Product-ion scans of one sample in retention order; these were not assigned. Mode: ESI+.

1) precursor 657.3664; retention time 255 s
[
657.365 / 100
]

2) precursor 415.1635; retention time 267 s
[
153.021 / 10
171.032 / 5
191.035 / 7
209.047 / 30
227.058 / 100
228.063 / 12
245.070 / 96
246.070 / 9
263.080 / 42
415.162 / 5
]

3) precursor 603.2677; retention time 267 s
[
209.046 / 5
227.059 / 41
228.063 / 4
245.069 / 56
246.072 / 8
263.079 / 31
415.164 / 100
416.166 / 21
417.169 / 5
433.171 / 4
]

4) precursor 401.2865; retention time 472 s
[
296.294 / 100
297.295 / 39
298.301 / 5
401.285 / 73
]

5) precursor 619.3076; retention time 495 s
[
499.363 / 9
500.363 / 4
617.370 / 6
619.308 / 100
]

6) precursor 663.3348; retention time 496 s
[
543.390 / 5
663.336 / 100
]

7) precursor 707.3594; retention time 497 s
[
587.416 / 6
605.425 / 4
606.424 / 5
607.440 / 5
707.361 / 100
]

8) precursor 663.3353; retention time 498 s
[
543.387 / 4
663.334 / 100
]

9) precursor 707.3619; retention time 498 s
[
588.423 / 4
607.433 / 5
707.359 / 100
]

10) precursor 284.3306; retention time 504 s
[
268.299 / 2
284.330 / 100
]

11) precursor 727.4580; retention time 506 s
[
727.457 / 100
]

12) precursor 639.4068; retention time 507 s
[
553.295 / 2
639.408 / 100
]

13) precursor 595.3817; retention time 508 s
[
509.276 / 5
595.382 / 100
]

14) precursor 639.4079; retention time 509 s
[
639.408 / 100
]

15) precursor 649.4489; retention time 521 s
[
649.450 / 100
]

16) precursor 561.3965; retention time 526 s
[
561.396 / 100
]

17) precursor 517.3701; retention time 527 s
[
413.141 / 4
517.370 / 100
]

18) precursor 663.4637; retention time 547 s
[
661.412 / 6
663.463 / 100
]

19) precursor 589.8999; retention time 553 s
[
102.068 / 39
133.086 / 100
144.077 / 48
166.089 / 36
177.109 / 81
188.103 / 28
221.134 / 26
331.167 / 26
333.189 / 43
377.214 / 43
]

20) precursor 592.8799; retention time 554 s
[
133.085 / 6
144.074 / 7
166.092 / 7
177.112 / 6
289.160 / 7
333.192 / 7
377.219 / 7
592.879 / 100
]

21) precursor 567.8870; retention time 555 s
[
133.085 / 85
144.077 / 100
166.090 / 72
177.111 / 83
221.139 / 29
289.156 / 25
333.186 / 47
377.217 / 34
419.234 / 32
421.237 / 27
]

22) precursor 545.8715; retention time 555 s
[
133.085 / 100
134.088 / 55
144.075 / 80
146.092 / 53
166.089 / 83
177.110 / 99
188.102 / 52
333.183 / 66
378.218 / 56
543.379 / 47
]

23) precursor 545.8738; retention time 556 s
[
133.086 / 96
144.076 / 51
166.088 / 54
177.112 / 100
210.115 / 29
221.138 / 29
289.156 / 32
333.188 / 29
413.285 / 25
419.226 / 26
]

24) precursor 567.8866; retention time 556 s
[
133.086 / 100
144.075 / 61
166.087 / 61
177.112 / 74
197.221 / 35
199.090 / 31
289.164 / 35
377.209 / 44
]

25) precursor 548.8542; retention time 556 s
[
133.086 / 5
144.078 / 5
177.112 / 7
308.298 / 4
377.216 / 6
548.852 / 100
]

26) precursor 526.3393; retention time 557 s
[
133.085 / 7
144.074 / 4
166.090 / 5
177.113 / 11
377.211 / 6
419.224 / 3
444.302 / 4
481.259 / 3
523.831 / 4
526.339 / 100
]

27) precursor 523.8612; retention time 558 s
[
102.063 / 25
133.087 / 75
144.076 / 62
166.085 / 23
177.112 / 100
188.099 / 40
221.137 / 31
333.184 / 81
377.209 / 46
421.245 / 28
]

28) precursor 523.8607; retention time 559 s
[
133.086 / 100
144.077 / 83
166.091 / 45
177.110 / 65
178.119 / 31
221.136 / 30
289.167 / 40
333.191 / 62
375.194 / 31
377.214 / 56
]

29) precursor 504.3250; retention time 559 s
[
133.084 / 8
144.076 / 10
166.087 / 6
177.110 / 8
221.135 / 5
333.184 / 6
377.212 / 5
501.822 / 7
502.320 / 5
504.324 / 100
]

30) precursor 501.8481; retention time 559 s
[
124.080 / 26
133.086 / 100
144.076 / 85
166.091 / 27
177.113 / 55
289.160 / 35
333.184 / 38
377.214 / 33
421.248 / 28
481.251 / 37
]

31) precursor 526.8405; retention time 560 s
[
377.212 / 13
526.838 / 100
]

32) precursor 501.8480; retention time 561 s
[
102.064 / 34
133.085 / 67
144.076 / 90
166.088 / 50
177.113 / 100
188.102 / 32
289.166 / 30
333.190 / 51
378.219 / 34
463.247 / 35
]

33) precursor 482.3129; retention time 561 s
[
133.086 / 14
144.072 / 5
166.090 / 7
177.116 / 8
331.175 / 5
333.183 / 11
377.220 / 5
482.311 / 100
]

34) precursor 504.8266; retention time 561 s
[
133.083 / 6
144.074 / 5
177.112 / 9
333.187 / 7
481.260 / 8
502.386 / 5
504.826 / 100
]

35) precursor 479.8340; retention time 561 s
[
133.087 / 43
144.076 / 100
166.090 / 27
177.113 / 53
289.159 / 35
333.189 / 21
377.215 / 35
413.288 / 18
437.232 / 17
463.243 / 30
]

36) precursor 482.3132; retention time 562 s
[
133.084 / 8
144.077 / 7
166.093 / 4
177.113 / 6
333.189 / 3
377.206 / 6
385.257 / 3
421.238 / 3
479.801 / 4
482.313 / 100
]

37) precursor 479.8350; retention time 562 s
[
133.084 / 100
144.077 / 57
166.090 / 44
177.112 / 76
188.101 / 51
333.186 / 64
377.216 / 57
419.231 / 40
421.240 / 40
437.234 / 56
]

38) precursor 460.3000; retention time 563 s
[
133.086 / 8
177.111 / 7
277.094 / 7
333.184 / 6
460.299 / 100
]

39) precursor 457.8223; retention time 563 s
[
133.085 / 61
144.075 / 71
166.089 / 34
177.111 / 100
326.314 / 29
333.188 / 53
377.216 / 67
421.242 / 37
437.229 / 42
]

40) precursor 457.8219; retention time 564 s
[
102.067 / 36
133.086 / 53
144.075 / 100
177.111 / 55
333.183 / 49
377.206 / 38
]

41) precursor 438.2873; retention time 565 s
[
437.232 / 13
438.285 / 100
438.787 / 37
]

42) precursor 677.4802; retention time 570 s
[
677.480 / 100
]

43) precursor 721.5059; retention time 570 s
[
721.506 / 100
]

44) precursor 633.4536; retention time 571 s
[
633.454 / 100
]

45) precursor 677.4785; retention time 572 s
[
133.086 / 1
677.479 / 100
]

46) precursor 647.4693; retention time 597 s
[
133.088 / 2
647.470 / 100
]

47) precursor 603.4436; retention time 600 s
[
603.444 / 100
]

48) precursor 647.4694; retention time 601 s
[
647.470 / 100
]

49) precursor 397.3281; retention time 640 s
[
352.395 / 6
382.402 / 11
397.328 / 100
]

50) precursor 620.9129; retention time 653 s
[
133.085 / 8
144.078 / 9
177.113 / 10
620.912 / 100
]

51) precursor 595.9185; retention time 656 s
[
133.083 / 100
144.075 / 64
166.090 / 41
177.112 / 41
188.101 / 59
375.207 / 30
377.206 / 31
421.244 / 29
]

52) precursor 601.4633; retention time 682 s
[
601.464 / 100
]

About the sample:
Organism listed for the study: Homo sapiens
Mass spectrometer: maXis
Material: child mattress dust
Health: no asthma
Dataset: Mattress Dust
